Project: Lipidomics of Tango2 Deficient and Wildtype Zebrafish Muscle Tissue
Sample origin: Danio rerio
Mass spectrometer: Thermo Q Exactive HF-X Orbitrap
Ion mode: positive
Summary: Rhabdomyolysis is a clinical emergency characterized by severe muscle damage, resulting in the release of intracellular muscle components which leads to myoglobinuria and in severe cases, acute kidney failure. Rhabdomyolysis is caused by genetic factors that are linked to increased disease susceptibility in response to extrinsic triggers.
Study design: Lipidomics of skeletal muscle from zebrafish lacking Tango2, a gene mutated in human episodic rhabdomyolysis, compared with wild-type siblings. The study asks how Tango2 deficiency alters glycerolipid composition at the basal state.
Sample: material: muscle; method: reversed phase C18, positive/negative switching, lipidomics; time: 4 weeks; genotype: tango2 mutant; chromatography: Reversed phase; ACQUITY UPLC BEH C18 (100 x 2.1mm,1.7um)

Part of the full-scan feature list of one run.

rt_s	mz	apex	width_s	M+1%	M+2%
636	740.5788	5.5e6	17	-	-
636	799.5656	5.2e6	5	-	-
636	1480.1308	5.0e6	18	88	-
636	773.5281	4.6e6	14	-	-
636	641.5145	4.0e6	12	-	-
636	1548.1011	3.5e6	7	-	-
637	1506.1493	1.2e7	9	73	-
637	218.8750	9.5e6	7	-	-
637	1574.1069	8.6e6	8	117	-
637	1533.1681	8.3e6	13	-	-
637	354.2792	5.6e6	7	-	-
637	1607.0901	5.0e6	7	-	-
637	732.5910	4.9e6	7	-	-
639	1578.1511	1.8e7	8	108	56
639	880.6450	9.1e6	9	39	-
639	1602.1451	7.2e6	7	77	-
639	1478.1533	4.9e6	10	135	-
639	1492.1390	4.6e6	7	-	-
639	478.3296	4.0e6	9	-	-
639	522.3558	2.7e6	9	-	-
640	1518.1430	1.4e7	9	87	-
640	1556.1887	1.4e7	9	-	-
640	1569.1697	9.8e6	13	-	-
640	1622.2128	6.8e6	8	-	-
641	496.3400	9.0e6	9	-	-
641	1516.1321	8.7e6	8	85	-
641	504.3450	5.9e6	8	-	-
641	1581.1958	5.8e6	9	-	-
641	1532.6554	5.7e6	7	-	-
641	1531.1664	5.6e6	9	-	-
641	757.6213	4.3e6	16	-	-
643	1542.1504	2.0e7	8	96	-
643	1532.1649	1.1e7	13	-	-
643	1544.6565	3.4e6	6	-	-
643	226.1203	3.1e6	12	-	-
644	1594.1810	1.0e7	14	92	-
644	1568.1662	9.7e6	14	-	-
644	1491.1855	8.0e6	7	125	-
644	1505.1752	6.0e6	10	-	-
645	783.6405	2.0e7	7	49	-
645	770.6059	1.6e7	12	-	-
645	502.4986	8.1e6	7	-	-
645	723.4938	8.0e6	9	-	-
645	738.5456	7.7e6	5	55	-
645	1510.1207	7.6e6	5	92	78
645	538.5196	6.4e6	8	-	-
645	1540.1336	3.7e6	29	-	-
645	765.5639	3.6e6	8	-	-
645	1609.2051	3.2e6	24	-	-
645	256.2635	2.1e6	13	-	-
647	639.5351	1.9e7	7	57	-
647	560.5017	1.0e7	5	-	-
647	741.5551	8.5e6	5	-	-
647	772.5275	8.1e6	7	-	-
647	337.2740	7.1e6	12	-	-
647	1536.1302	7.1e6	5	-	-
647	730.5760	7.0e6	7	-	-
647	874.6324	5.1e6	9	-	-
647	711.5669	3.9e6	28	-	-
647	807.6115	3.8e6	12	-	-
647	439.2035	3.2e6	13	-	-
647	1259.5221	2.0e6	34	-	-
648	732.5907	1.8e7	11	62	-
648	387.2897	6.5e6	7	-	-
648	838.5564	5.9e6	16	-	-
648	1562.1285	5.0e6	7	72	-
648	850.5736	4.4e6	5	-	-
648	703.5749	2.3e6	7	-	-
649	313.2738	2.3e7	13	27	-
649	1598.2093	2.2e7	14	108	53
649	261.2215	7.6e6	5	-	-
649	1634.2145	6.2e6	5	-	-
649	629.4547	4.7e6	5	-	-
649	870.6003	4.4e6	5	-	-
649	1621.1978	4.3e6	13	-	-
649	1636.2227	3.6e6	13	-	-
649	1260.5267	3.0e6	37	-	-
649	524.3717	2.9e6	7	-	-
649	609.3986	2.8e6	22	-	-
649	496.2697	2.8e6	20	-	-
649	832.6225	2.6e6	8	-	-
649	1387.5737	2.6e6	10	-	-
649	615.5356	2.5e6	9	-	-
649	609.5933	2.2e6	5	-	-
651	1554.1498	2.1e7	5	94	47
651	846.6391	1.5e7	7	53	-
651	655.4703	1.2e7	7	37	-
651	1528.1313	4.9e6	8	-	-
651	666.4638	1.8e6	15	-	-
652	1504.1337	8.6e6	7	96	-
652	1530.1467	8.1e6	8	78	-
652	551.5042	6.8e6	8	-	-
652	692.5220	6.1e6	7	-	-
652	1606.2164	4.7e6	5	-	-
652	1608.2055	4.1e6	22	-	-
652	889.6514	3.5e6	13	-	-
652	1794.4876	2.8e6	32	-	-
652	552.3324	2.8e6	26	-	-
652	1558.1797	2.5e6	5	-	-
652	1479.1210	2.4e6	7	-	-
652	726.5435	2.2e6	15	-	-
652	1132.4769	2.1e6	53	160	-
653	1560.1995	2.3e7	8	84	44
653	1512.1007	2.3e7	7	93	57
653	1486.0862	2.2e7	5	87	71
653	815.6305	2.1e7	17	29	-
653	790.5370	2.1e7	8	56	-
653	605.5462	1.5e7	11	35	-
653	1462.0883	9.4e6	7	85	51
653	1516.1325	9.0e6	5	-	-
653	740.5203	7.5e6	9	58	25
653	1436.0698	5.4e6	5	67	-
653	341.3052	4.8e6	7	-	-
653	806.5113	4.6e6	5	-	-
653	308.2947	3.8e6	5	-	-
653	1564.1301	3.5e6	18	79	-
653	1561.1030	3.3e6	7	-	-
653	711.4938	3.0e6	12	-	-
653	724.5472	2.0e6	5	-	-
653	327.0781	1.8e6	13	-	-
654	1523.1870	2.1e7	5	59	-
654	1542.1497	1.2e7	7	91	-
654	1508.1674	8.6e6	16	97	50
654	868.6450	7.9e6	16	57	-
654	1492.1338	7.1e6	7	103	-
654	1595.2203	7.0e6	5	-	-
654	1497.1755	5.6e6	8	-	-
654	619.6135	3.6e6	5	-	-
654	852.6449	3.0e6	13	-	-
654	649.5192	2.9e6	13	-	-
656	663.4958	2.1e7	7	36	-
656	684.5570	1.8e7	8	53	17
656	809.6577	1.6e7	7	56	-
656	667.5307	1.4e7	8	46	-
656	758.6075	1.2e7	18	61	-
656	1584.2036	1.0e7	7	99	96
656	1570.1931	6.6e6	7	-	-
656	1623.2149	6.4e6	8	65	27
656	679.4710	6.3e6	8	66	-
656	884.6160	5.5e6	7	-	-
656	848.6571	5.2e6	8	-	-
656	1581.1804	4.8e6	9	-	-
656	623.5029	4.8e6	5	-	-
656	311.2371	4.1e6	7	-	-
656	705.4868	3.3e6	5	-	-
656	738.5125	2.6e6	15	-	-
657	282.2793	2.3e7	15	19	-
657	874.5724	1.2e7	7	54	-
657	1673.2320	1.1e7	5	-	-
657	689.5111	1.0e7	7	47	-
657	1597.2029	7.2e6	8	-	-
657	1765.2954	4.3e6	5	-	-
657	795.6446	3.0e6	7	-	-
657	1637.2316	2.9e6	14	-	-
657	1869.5094	2.5e6	21	-	-
657	1387.0727	2.2e6	32	-	-
657	540.5142	2.2e6	5	-	-
657	1356.3689	1.8e6	21	-	-
659	558.5247	2.4e7	7	42	-
659	1012.6786	1.3e7	7	57	-
659	746.6297	9.9e6	5	-	-
659	598.5172	7.3e6	5	-	-
659	281.2953	6.2e6	13	-	-
659	956.6732	6.1e6	5	66	-
659	630.5506	5.6e6	13	-	-
659	802.5778	4.8e6	7	-	-
659	576.5363	4.6e6	5	-	-
659	1546.1158	3.9e6	5	-	-
659	1648.2260	3.9e6	11	100	-
659	985.8840	3.6e6	89	-	-
659	996.7061	3.4e6	5	-	-
659	755.5573	3.3e6	22	-	-
659	794.6512	3.2e6	11	-	-
659	284.2949	3.1e6	8	-	-
659	754.5563	2.6e6	5	-	-
659	1577.4278	2.3e6	37	-	-
659	751.5600	1.6e6	7	-	-
660	665.5512	2.4e7	7	44	-
660	1553.1137	2.2e7	5	47	18
660	385.2740	1.9e7	9	28	-
660	392.2927	1.3e7	7	-	-
660	534.5248	1.2e7	8	39	-
660	540.5354	1.0e7	7	33	-
660	522.5254	8.3e6	7	-	-
660	294.3157	6.9e6	7	-	-
660	790.6355	4.4e6	5	-	-
660	1538.1347	3.5e6	5	-	-
660	828.5517	2.9e6	5	-	-
660	1527.1185	2.9e6	12	-	-
660	850.5694	2.2e6	5	-	-
660	804.5505	1.8e6	8	-	-
660	1430.3899	1.6e6	24	-	-
661	764.5602	1.7e7	8	51	29
661	1520.0982	1.6e7	7	104	-
661	1552.1206	1.2e7	9	-	-
661	1551.1562	1.2e7	5	-	-
661	769.6233	1.1e7	7	-	-
661	821.6560	9.5e6	5	-	-
661	795.6097	7.6e6	8	-	-
661	1587.2179	6.2e6	11	57	-
